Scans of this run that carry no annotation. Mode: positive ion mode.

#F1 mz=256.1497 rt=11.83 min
# dominant [40-100%]
137.0937
# intermediate [10-40%]
95.0836, 97.0626, 109.0997, 123.0780, 139.0734, 179.1018
# minor [0-10%]
105.0673, 119.0832, 121.0983

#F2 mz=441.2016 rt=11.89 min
# dominant [40-100%]
123.0384, 124.0849, 181.0794, 255.1166
# intermediate [10-40%]
123.0793, 197.0740, 209.0745, 223.0916, 237.1050, 251.1203

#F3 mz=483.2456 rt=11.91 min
# dominant [40-100%]
123.0392, 124.0841
# intermediate [10-40%]
123.0794, 137.0921, 181.0794, 209.0750, 223.0909, 237.1046, 481.2272, 483.2389

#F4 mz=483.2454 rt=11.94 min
# dominant [40-100%]
123.0395, 124.0838
# intermediate [10-40%]
123.0781, 179.0642, 181.0791, 209.0750, 223.0904, 235.1250, 237.1043, 255.1131

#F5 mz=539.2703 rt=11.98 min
# dominant [40-100%]
282.2737
# intermediate [10-40%]
123.0393, 124.0832, 181.0794, 281.2883, 283.2761, 295.1457, 299.3017
# minor [0-10%]
195.0960, 237.1050

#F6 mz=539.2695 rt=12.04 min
# dominant [40-100%]
282.2727
# intermediate [10-40%]
123.0387, 181.0778, 193.0816, 195.0940, 237.1038, 267.1125, 283.2766, 295.1440, 299.2996

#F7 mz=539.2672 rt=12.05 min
# dominant [40-100%]
282.2721
# intermediate [10-40%]
123.0393, 177.0852, 181.0791, 237.1043, 281.2889, 283.2748, 295.1437, 299.2999, 537.2508

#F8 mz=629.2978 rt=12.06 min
# dominant [40-100%]
181.0796, 255.1135, 329.1491
# intermediate [10-40%]
123.0383, 137.0548, 183.0587, 195.0961, 197.0742, 209.0739, 237.1029

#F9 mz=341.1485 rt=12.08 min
# dominant [40-100%]
183.0580, 209.0731
# intermediate [10-40%]
95.0834, 113.0576, 123.0379, 123.0760, 193.0774, 255.1137, 339.1630, 341.1461

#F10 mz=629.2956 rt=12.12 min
# dominant [40-100%]
123.0386, 181.0787, 329.1484
# intermediate [10-40%]
137.0543, 195.0962, 197.0720, 209.0726, 255.1136, 267.1136, 311.1384

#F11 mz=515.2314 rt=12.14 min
# dominant [40-100%]
123.0380, 137.0546, 181.0791, 197.0733, 209.0729, 255.1124, 267.1131
# intermediate [10-40%]
193.0802, 237.1048, 253.0972

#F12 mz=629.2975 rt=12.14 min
# dominant [40-100%]
123.0380, 137.0533, 197.0717, 329.1496
# intermediate [10-40%]
181.0789, 195.0936, 255.1142, 311.1382, 313.1548, 323.1388

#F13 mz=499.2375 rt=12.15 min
# dominant [40-100%]
123.0378, 181.0781, 255.1137
# intermediate [10-40%]
121.0588, 137.0537, 177.0840, 195.0943, 209.0722, 251.1189, 499.2361

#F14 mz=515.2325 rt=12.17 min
# dominant [40-100%]
123.0383, 137.0544, 181.0777, 195.0942, 197.0731, 209.0737, 255.1115
# intermediate [10-40%]
193.0782, 223.0890, 237.1025

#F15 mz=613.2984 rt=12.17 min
# dominant [40-100%]
123.0383, 137.0522, 181.0789, 197.0727, 209.0725, 237.1023, 255.1129, 313.1518, 329.1476, 341.1479

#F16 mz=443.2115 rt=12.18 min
# dominant [40-100%]
123.0379, 181.0795, 183.0573, 197.0716, 237.1031, 255.1137
# intermediate [10-40%]
179.0623, 195.0941, 223.0891, 443.2155

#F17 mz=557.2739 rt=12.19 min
# dominant [40-100%]
123.0381, 137.0542, 181.0783, 195.0931, 197.0730, 209.0726, 237.1041, 251.1182, 255.1138, 295.1430

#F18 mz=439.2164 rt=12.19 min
# dominant [40-100%]
123.0390, 181.0779, 193.0782, 209.0724, 235.1240
# intermediate [10-40%]
179.0629, 195.0927, 237.1030, 437.2021, 439.2191

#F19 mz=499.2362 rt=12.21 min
# dominant [40-100%]
123.0379, 181.0780, 195.0941, 237.1026, 255.1129
# intermediate [10-40%]
137.0542, 197.0731, 209.0720, 267.1109, 295.1448

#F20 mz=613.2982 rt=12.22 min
# dominant [40-100%]
123.0387, 137.0533, 181.0778, 197.0712, 255.1131, 311.1380, 313.1512, 329.1476, 341.1477
# intermediate [10-40%]
237.1034

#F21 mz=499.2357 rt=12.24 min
# dominant [40-100%]
123.0379, 181.0786, 195.0928, 223.0879, 235.1248, 237.1022, 255.1119, 295.1432
# intermediate [10-40%]
193.0786, 209.0734

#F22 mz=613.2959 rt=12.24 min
# dominant [40-100%]
123.0381, 181.0787, 195.0936, 197.0727, 209.0732, 237.1020, 255.1126, 311.1366, 313.1525, 329.1485

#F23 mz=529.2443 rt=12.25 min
# dominant [40-100%]
123.0380, 137.0537, 181.0767, 197.0736, 209.0723, 267.1118
# intermediate [10-40%]
223.0886, 255.1134, 271.1077, 529.2455

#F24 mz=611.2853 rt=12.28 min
# dominant [40-100%]
123.0376, 181.0775, 209.0722, 237.1027, 255.1116, 295.1424, 313.1519, 323.1401, 329.1475, 609.3190

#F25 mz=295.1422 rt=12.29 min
# dominant [40-100%]
179.0624, 237.1027
# intermediate [10-40%]
123.0370, 195.0953, 207.0931, 235.0845, 235.1237, 293.1249, 293.1599, 295.1419

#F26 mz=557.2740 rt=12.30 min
# dominant [40-100%]
123.0375, 181.0779, 193.0777, 195.0933, 197.0740, 209.0712, 237.1023, 267.1122, 313.1530, 555.2645

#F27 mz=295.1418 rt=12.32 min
# dominant [40-100%]
179.0626, 237.1022
# intermediate [10-40%]
123.0388, 195.0932, 223.0872, 235.0872, 235.1207, 293.1262, 293.1617, 295.1424

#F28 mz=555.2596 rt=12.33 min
# dominant [40-100%]
123.0376, 137.0534, 181.0780, 195.0933, 197.0720, 237.1022
# intermediate [10-40%]
209.0720, 223.0854, 255.1116, 552.6188

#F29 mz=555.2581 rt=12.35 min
# dominant [40-100%]
123.0374, 137.0532, 181.0773, 195.0921, 209.0715, 223.0873, 255.1127, 267.1108, 311.1373, 552.6169

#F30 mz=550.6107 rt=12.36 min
# dominant [40-100%]
550.6113
# intermediate [10-40%]
123.0382
# minor [0-10%]
181.0783, 195.0945, 197.0709, 209.0724, 211.0874, 237.1024, 255.1124, 295.1423

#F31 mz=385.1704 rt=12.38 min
# dominant [40-100%]
123.0374, 183.0565, 255.1112
# intermediate [10-40%]
121.0583, 137.0533, 179.0641, 181.0778, 195.0917, 197.0729, 237.1014

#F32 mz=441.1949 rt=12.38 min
# dominant [40-100%]
123.0384, 181.0771, 193.0779, 197.0734, 209.0723, 237.1020, 255.1117, 267.1108
# intermediate [10-40%]
121.0580, 179.0618

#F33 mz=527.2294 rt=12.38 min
# dominant [40-100%]
123.0367, 137.0540, 179.0619, 181.0769, 209.0719, 223.0867, 237.1035, 267.1113, 295.1421
# intermediate [10-40%]
195.0923

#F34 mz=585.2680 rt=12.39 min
# dominant [40-100%]
123.0378, 137.0527, 181.0762, 197.0713, 209.0712, 237.1012, 255.1118, 295.1424, 325.1516, 329.1469

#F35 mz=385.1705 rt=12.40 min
# dominant [40-100%]
123.0379, 183.0574, 197.0720, 255.1119
# intermediate [10-40%]
121.0579, 137.0532, 179.0622, 181.0783, 223.0858, 237.1041

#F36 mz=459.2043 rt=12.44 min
# dominant [40-100%]
123.0382, 137.0530, 181.0767, 183.0565, 197.0722, 237.1024, 255.1115, 269.1259
# intermediate [10-40%]
195.0923, 457.2268

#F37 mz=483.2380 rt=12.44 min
# dominant [40-100%]
123.0376, 181.0779, 195.0925, 209.0703, 223.0857, 237.1016, 295.1424, 483.2379
# intermediate [10-40%]
137.0541, 197.0706

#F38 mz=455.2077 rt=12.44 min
# dominant [40-100%]
123.0372, 137.0528, 181.0760, 193.0780, 197.0727, 209.0708, 223.0864, 237.1016, 267.1113, 325.1510

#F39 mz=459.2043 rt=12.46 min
# dominant [40-100%]
123.0376, 137.0526, 181.0764, 183.0561, 197.0724, 209.0717, 255.1113, 269.1274
# intermediate [10-40%]
193.0785, 195.0946

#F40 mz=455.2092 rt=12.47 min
# dominant [40-100%]
123.0377, 181.0788, 209.0715, 267.1109
# intermediate [10-40%]
197.0720, 223.0861, 237.1032, 255.1130, 295.1423, 455.2142

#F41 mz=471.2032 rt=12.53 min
# dominant [40-100%]
123.0373, 181.0762, 209.0717, 223.0863, 255.1089, 267.1116
# intermediate [10-40%]
183.0563, 197.0706, 237.1001, 283.1051

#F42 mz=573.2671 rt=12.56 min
# dominant [40-100%]
123.0374, 137.0522, 181.0770, 195.0928, 197.0713, 255.1116, 329.1444
# intermediate [10-40%]
209.0706, 237.1020, 313.1505

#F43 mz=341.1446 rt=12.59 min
# dominant [40-100%]
183.0562, 209.0707
# intermediate [10-40%]
123.0370, 137.0524, 181.0773, 193.0774, 211.0887, 255.1108, 339.1662, 341.1457

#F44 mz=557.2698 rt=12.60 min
# dominant [40-100%]
123.0373, 137.0519, 181.0769, 209.0714
# intermediate [10-40%]
197.0699, 223.0871, 237.1005, 255.1108, 295.1407, 313.1508

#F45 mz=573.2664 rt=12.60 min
# dominant [40-100%]
123.0369, 137.0519, 181.0776, 183.0565, 195.0942, 197.0707, 237.1017, 255.1111, 313.1529, 329.1449

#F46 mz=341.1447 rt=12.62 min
# dominant [40-100%]
183.0560, 209.0706, 341.1430
# intermediate [10-40%]
123.0372, 123.0762, 181.0783, 193.0738, 255.1138, 265.0959, 339.1641

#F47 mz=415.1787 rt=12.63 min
# dominant [40-100%]
123.0372, 209.0707, 255.1132
# intermediate [10-40%]
181.0775, 183.0571, 197.0692, 207.0908, 223.0841, 267.1117, 415.1775

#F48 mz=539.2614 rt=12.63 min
# dominant [40-100%]
123.0379, 137.0527, 181.0763, 195.0909, 223.0866, 237.1014, 251.1176, 295.1413, 539.2602
# intermediate [10-40%]
235.1238

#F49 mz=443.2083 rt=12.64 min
# dominant [40-100%]
123.0370, 137.0524, 181.0768, 197.0712, 237.1018, 255.1098
# intermediate [10-40%]
183.0548, 195.0923, 209.0704, 251.1160

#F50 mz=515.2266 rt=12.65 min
# dominant [40-100%]
123.0375, 181.0770, 209.0693, 223.0863, 237.1008, 255.1111, 267.1101
# intermediate [10-40%]
137.0521, 197.0707, 311.1371

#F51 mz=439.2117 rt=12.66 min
# dominant [40-100%]
123.0376, 137.0521, 223.0857, 237.1019, 251.1157, 437.1985
# intermediate [10-40%]
121.0583, 209.0693, 267.1106, 439.2180

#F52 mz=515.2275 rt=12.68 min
# dominant [40-100%]
123.0372, 137.0518, 181.0776, 183.0556, 195.0926, 197.0712, 209.0719, 237.1030, 255.1104, 267.1094

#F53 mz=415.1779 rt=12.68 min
# dominant [40-100%]
123.0375, 209.0700, 223.0864, 255.1123
# intermediate [10-40%]
137.0501, 179.0605, 197.0693, 207.0884, 267.1104, 325.1511

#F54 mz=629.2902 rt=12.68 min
# dominant [40-100%]
123.0368, 197.0713, 209.0713, 255.1104, 329.1452
# intermediate [10-40%]
137.0523, 181.0775, 237.1020, 311.1358, 323.1345

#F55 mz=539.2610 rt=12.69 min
# dominant [40-100%]
123.0376, 177.0808, 181.0773, 209.0714, 223.0858, 235.1231, 237.1011, 282.2712, 293.1260, 295.1420

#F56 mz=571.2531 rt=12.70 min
# dominant [40-100%]
123.0374, 137.0522, 181.0756, 197.0711, 209.0691, 237.1006, 255.1128, 313.1505, 329.1449, 569.2663

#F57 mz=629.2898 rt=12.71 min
# dominant [40-100%]
123.0370, 181.0767, 255.1109, 329.1453
# intermediate [10-40%]
137.0531, 197.0714, 209.0710, 237.0989, 295.1422, 311.1324

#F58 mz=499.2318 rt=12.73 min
# dominant [40-100%]
123.0373, 181.0776, 195.0911, 197.0704, 237.1014, 255.1102, 267.1098, 295.1440
# intermediate [10-40%]
193.0759, 235.1228

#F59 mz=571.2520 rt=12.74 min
# dominant [40-100%]
123.0375, 137.0520, 181.0758, 195.0921, 197.0714, 209.0710, 237.1026, 255.1106, 267.1106, 329.1440

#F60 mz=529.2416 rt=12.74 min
# dominant [40-100%]
123.0371, 137.0529, 181.0762, 197.0709, 209.0703
# intermediate [10-40%]
195.0923, 255.1119, 267.1114, 329.1448, 529.2414

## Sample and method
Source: Homo sapiens
Acquired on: maXis
Material: feces (swab extract)
Extract: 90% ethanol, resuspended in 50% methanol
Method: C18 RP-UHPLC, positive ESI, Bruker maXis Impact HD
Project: feeding study
